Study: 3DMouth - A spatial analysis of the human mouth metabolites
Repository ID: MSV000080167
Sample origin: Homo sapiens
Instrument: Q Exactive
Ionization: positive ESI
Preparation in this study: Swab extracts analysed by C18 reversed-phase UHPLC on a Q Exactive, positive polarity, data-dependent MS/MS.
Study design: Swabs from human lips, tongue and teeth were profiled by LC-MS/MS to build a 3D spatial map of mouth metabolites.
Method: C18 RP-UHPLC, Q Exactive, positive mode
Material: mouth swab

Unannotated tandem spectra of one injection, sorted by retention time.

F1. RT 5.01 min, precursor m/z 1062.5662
mass, Rel. Int.
477.232, 4
433.207, 7
389.180, 6
261.133, 13
217.107, 29
199.096, 7
181.086, 5
173.081, 36
156.073, 8
155.070, 100
137.060, 8
133.086, 11
129.055, 6
127.075, 4
111.044, 16
109.065, 4
89.060, 19
83.050, 6

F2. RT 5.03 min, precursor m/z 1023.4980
mass, Rel. Int.
1023.497, 100
723.420, 1
513.119, 1
498.897, 1
382.896, 1
376.140, 2
325.143, 1
217.109, 1
214.936, 1
173.082, 1
156.075, 1
155.072, 4
111.045, 1

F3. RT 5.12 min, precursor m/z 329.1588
mass, Rel. Int.
329.159, 16
289.036, 3
285.133, 3
273.063, 4
251.080, 5
179.000, 3
173.081, 3
156.073, 10
155.070, 100
145.022, 3
129.091, 4
129.054, 4
127.076, 6
114.063, 3
113.060, 37
111.044, 8
98.985, 5
83.050, 8

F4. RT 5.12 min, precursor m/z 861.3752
mass, Rel. Int.
861.375, 9
433.206, 13
365.170, 30
303.133, 9
281.113, 7
261.133, 7
259.107, 33
241.097, 9
219.076, 43
217.107, 35
193.097, 29
175.087, 9
173.081, 26
156.073, 8
155.070, 100
149.071, 36
111.044, 23
107.070, 7

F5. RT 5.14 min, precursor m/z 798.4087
mass, Rel. Int.
694.334, 6
693.331, 13
650.308, 4
649.306, 8
477.232, 4
433.206, 13
389.180, 6
261.133, 12
217.107, 27
199.096, 4
173.081, 29
156.073, 9
155.070, 100
137.060, 6
129.055, 5
111.044, 14
89.060, 4
83.050, 5

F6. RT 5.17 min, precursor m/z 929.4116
mass, Rel. Int.
649.305, 6
435.174, 4
433.206, 15
389.180, 6
325.139, 4
281.113, 5
263.102, 4
261.133, 8
220.079, 5
219.076, 40
217.107, 36
173.081, 30
156.073, 8
155.070, 100
129.055, 5
127.075, 4
111.044, 19
83.050, 6

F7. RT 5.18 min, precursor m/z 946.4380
mass, Rel. Int.
929.411, 7
649.305, 9
435.174, 5
434.209, 5
433.206, 18
389.180, 6
325.139, 5
281.113, 7
261.133, 8
220.079, 5
219.076, 45
217.107, 39
173.081, 30
156.073, 8
155.070, 100
129.055, 5
111.044, 17
83.050, 5

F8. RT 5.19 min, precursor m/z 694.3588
mass, Rel. Int.
694.356, 7
650.309, 6
649.306, 22
605.278, 3
433.206, 5
389.180, 4
261.133, 6
218.110, 4
217.107, 27
199.096, 3
174.084, 3
173.081, 27
156.073, 13
155.070, 100
129.055, 6
127.075, 4
111.044, 16
83.050, 7

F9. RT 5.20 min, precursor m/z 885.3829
mass, Rel. Int.
605.280, 4
433.206, 10
389.180, 11
325.139, 4
281.113, 5
263.102, 4
261.133, 9
220.080, 4
219.076, 36
217.107, 36
199.096, 4
173.081, 34
156.073, 7
155.070, 100
129.055, 6
127.075, 4
111.044, 15
83.050, 7

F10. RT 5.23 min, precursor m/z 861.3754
mass, Rel. Int.
433.206, 20
365.170, 28
323.113, 11
261.133, 9
259.107, 37
231.112, 8
219.076, 44
217.107, 39
213.102, 10
193.097, 30
175.086, 10
175.050, 9
173.081, 30
156.073, 8
155.070, 100
149.071, 40
111.044, 26
107.070, 8

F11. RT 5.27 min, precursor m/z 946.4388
mass, Rel. Int.
929.411, 9
649.305, 13
435.173, 6
433.206, 25
389.181, 8
281.113, 7
261.132, 11
259.107, 5
220.079, 5
219.076, 46
217.107, 46
173.081, 32
156.073, 11
155.070, 100
149.071, 5
129.055, 6
111.044, 15
83.050, 6

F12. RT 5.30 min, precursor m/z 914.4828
mass, Rel. Int.
433.206, 9
389.180, 7
261.133, 12
227.127, 6
217.107, 31
199.096, 6
187.096, 10
174.084, 4
173.081, 51
156.076, 8
155.070, 100
137.061, 6
133.086, 7
129.055, 14
111.044, 24
101.060, 6
89.060, 12
83.050, 7
